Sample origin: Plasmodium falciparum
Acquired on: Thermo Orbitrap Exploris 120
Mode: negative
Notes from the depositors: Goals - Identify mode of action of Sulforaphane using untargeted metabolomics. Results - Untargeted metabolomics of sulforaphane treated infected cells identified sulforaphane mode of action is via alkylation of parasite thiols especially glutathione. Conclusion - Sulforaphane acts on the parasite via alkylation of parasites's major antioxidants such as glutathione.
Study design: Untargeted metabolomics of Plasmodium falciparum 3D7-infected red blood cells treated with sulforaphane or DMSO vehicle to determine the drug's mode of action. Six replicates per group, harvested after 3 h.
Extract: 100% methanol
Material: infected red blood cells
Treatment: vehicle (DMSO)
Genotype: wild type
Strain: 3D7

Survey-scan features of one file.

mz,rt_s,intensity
143.916,593,1.5e5
321.049,594,3.2e5
594.326,594,9.0e4
706.426,594,8.8e4
129.019,595,2.4e5
633.176,595,8.0e4
718.488,595,7.4e4
795.433,597,4.2e5
567.271,597,1.5e5
647.242,597,1.4e5
587.231,597,1.3e5
485.160,597,7.8e4
111.020,598,1.8e5
632.173,599,1.8e5
431.153,599,8.7e4
90.971,599,6.4e4
232.094,600,3.4e5
364.118,600,2.8e5
122.976,601,2.2e5
531.255,601,1.2e5
594.202,601,7.1e4
207.030,601,6.4e4
487.252,602,2.2e5
405.096,602,7.6e4
376.136,603,5.2e5
587.366,603,4.3e5
117.929,603,9.9e4
136.033,604,1.0e5
189.077,604,9.8e4
643.393,604,6.5e4
795.433,605,4.8e5
567.271,605,1.7e5
195.906,605,1.5e5
647.243,605,1.4e5
587.231,605,1.4e5
485.160,605,1.1e5
391.154,607,6.3e5
288.120,607,4.8e5
202.048,607,2.8e5
383.122,607,1.5e5
413.136,607,9.5e4
467.152,607,8.1e4
774.481,607,8.1e4
858.570,608,1.3e5
229.083,608,1.3e5
167.021,608,1.1e5
354.032,608,7.7e4
631.393,609,5.3e5
857.561,609,9.7e4
164.039,609,8.5e4
352.082,609,7.1e4
329.124,611,1.3e5
245.114,611,1.3e5
268.105,611,1.2e5
307.080,611,7.6e4
93.020,611,6.5e4
290.088,611,6.8e5
244.167,611,4.8e5
161.045,611,4.1e5
516.231,611,1.6e5
228.099,612,6.8e5
459.257,612,6.6e5
275.088,612,2.3e5
359.119,612,1.3e5
470.152,612,1.2e5
698.399,612,9.0e4
680.435,612,6.7e4
549.111,612,6.3e4
318.076,613,3.6e5
630.274,613,3.3e5
843.176,613,1.9e5
273.073,613,1.5e5
865.159,613,6.9e4
245.078,614,5.6e5
228.051,614,3.8e5
303.083,614,3.8e5
278.981,614,1.8e5
134.895,614,1.4e5
175.072,614,1.2e5
177.040,615,5.5e5
73.568,615,5.2e5
115.004,615,3.1e5
368.038,615,2.0e5
211.001,615,1.6e5
140.986,615,1.4e5
358.209,616,2.6e5
424.033,616,2.1e5
557.144,616,2.0e5
526.119,616,1.8e5
798.393,616,1.6e5
457.248,616,1.4e5
663.338,616,1.1e5
444.033,616,8.8e4
582.296,616,6.7e4
1024.560,616,6.6e4
637.152,617,1.2e5
471.263,617,1.0e5
568.280,617,8.9e4
575.162,617,6.6e4
891.209,617,6.5e4
275.054,618,2.0e5
1031.147,618,1.1e5
347.053,618,1.1e5
693.119,619,4.7e5
941.178,619,6.5e4
760.079,621,2.0e5
333.094,621,7.0e4
835.634,622,1.8e5
601.078,622,7.8e4
888.270,622,7.5e4
1012.633,622,8.0e4
73.679,623,2.4e5
1005.649,623,1.6e5
445.981,624,4.4e5
932.634,624,8.6e4
110.463,624,6.6e4
143.035,625,2.5e5
110.408,625,9.2e4
662.603,626,4.1e5
1004.647,626,3.3e5
767.646,626,1.9e5
874.193,626,1.6e5
662.139,626,1.4e5
558.065,626,1.3e5
549.296,626,1.2e5
1006.149,626,7.5e4
761.083,626,7.3e4
545.196,626,6.6e4
314.034,626,6.5e4
562.036,627,1.8e5
195.906,627,1.5e5
134.895,627,1.5e5
795.434,627,1.1e5
272.883,627,1.0e5
1001.354,627,8.9e4
702.080,627,8.9e4
762.028,627,8.1e4
93.020,627,7.6e4
662.131,628,9.8e4
684.085,630,5.3e5
873.190,630,3.7e5
718.059,630,7.1e4
191.020,631,2.1e5
898.158,632,2.8e5
566.604,632,1.2e5
224.056,632,1.2e5
909.149,632,9.6e4
469.064,632,8.0e4
165.041,633,6.3e5
330.077,633,1.9e5
211.084,633,1.7e5
708.296,633,8.6e4
400.032,633,8.5e4
248.033,634,1.2e5
143.916,634,1.2e5
549.317,634,1.0e5
802.660,634,8.0e4
230.022,634,7.9e4
215.033,634,6.5e4
683.435,635,2.4e5
159.030,635,1.6e5
533.106,635,1.2e5
611.367,635,8.1e4
493.087,636,9.0e4
373.209,637,4.4e5
741.497,637,1.9e5
555.088,637,1.5e5
329.124,637,1.3e5
682.193,637,1.2e5
715.470,637,9.1e4
330.131,637,7.8e4
218.078,637,6.8e4
561.253,637,6.7e4
548.312,638,3.4e5
617.356,638,2.6e5
713.474,638,2.4e5
490.306,638,2.0e5
430.042,638,9.1e4
383.100,638,7.8e4
410.027,638,7.4e4
172.958,639,1.4e5
685.069,640,1.2e5
745.514,640,7.5e4
318.096,641,4.3e5
171.006,641,3.0e5
423.030,641,2.1e5
256.096,641,1.1e5
423.157,641,6.7e4
189.088,641,6.3e4
795.434,642,2.6e5
117.929,642,1.6e5
647.242,642,1.2e5
587.231,642,1.2e5
567.270,642,1.1e5
203.056,642,9.2e4
485.159,642,8.1e4
197.022,642,6.7e4
114.934,642,6.5e4
134.895,643,1.6e5
475.255,643,4.5e5
